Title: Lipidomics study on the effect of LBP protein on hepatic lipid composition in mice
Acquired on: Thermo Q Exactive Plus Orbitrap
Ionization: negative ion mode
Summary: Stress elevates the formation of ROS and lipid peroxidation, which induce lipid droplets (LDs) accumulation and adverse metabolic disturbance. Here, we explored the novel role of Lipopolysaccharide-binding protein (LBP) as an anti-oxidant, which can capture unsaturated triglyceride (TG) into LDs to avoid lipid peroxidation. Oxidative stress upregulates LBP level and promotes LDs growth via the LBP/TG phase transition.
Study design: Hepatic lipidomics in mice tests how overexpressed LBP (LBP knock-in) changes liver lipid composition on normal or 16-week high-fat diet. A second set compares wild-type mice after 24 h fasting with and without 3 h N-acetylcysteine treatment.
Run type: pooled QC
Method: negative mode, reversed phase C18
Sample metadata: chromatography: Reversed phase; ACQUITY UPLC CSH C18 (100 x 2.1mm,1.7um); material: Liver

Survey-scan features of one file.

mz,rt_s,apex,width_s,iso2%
255.2311,275,8.4e5,14,-
293.1737,275,3.8e5,27,-
491.1698,275,3.0e5,12,-
467.1867,275,2.9e5,12,-
592.8332,275,2.6e5,42,-
415.1887,275,2.2e5,12,-
594.3927,275,1.6e5,8,-
576.3254,275,1.5e5,12,-
517.1687,275,1.4e5,14,-
586.8158,275,1.1e5,41,-
570.8432,275,1.0e5,45,-
518.8285,275,1.0e5,37,-
534.3529,275,9.7e4,9,-
677.4206,275,9.5e4,10,-
231.9298,276,8.0e5,25,-
651.4220,276,2.5e5,10,-
510.1501,276,1.8e5,12,-
727.4034,276,1.8e5,11,-
535.3041,276,1.7e5,9,-
588.8357,276,1.2e5,44,-
598.7899,276,1.1e5,30,-
502.8557,276,1.0e5,27,-
365.8823,276,1.0e5,33,-
650.8028,276,9.8e4,42,-
401.1602,276,9.7e4,11,-
215.0307,276,9.1e4,27,-
365.2064,276,9.0e4,12,-
654.8033,276,8.4e4,41,-
578.1380,276,8.2e4,12,-
441.1877,278,3.0e5,14,-
442.1635,278,2.6e5,11,-
644.8473,278,1.9e5,44,-
660.8197,278,1.4e5,52,-
387.1119,278,1.4e5,29,-
391.2054,278,8.5e4,11,-
724.8065,278,8.3e4,18,-
323.2187,279,8.3e4,15,-
479.3168,284,6.4e5,12,-
618.8482,284,1.1e5,48,-
540.8174,286,1.3e5,29,-
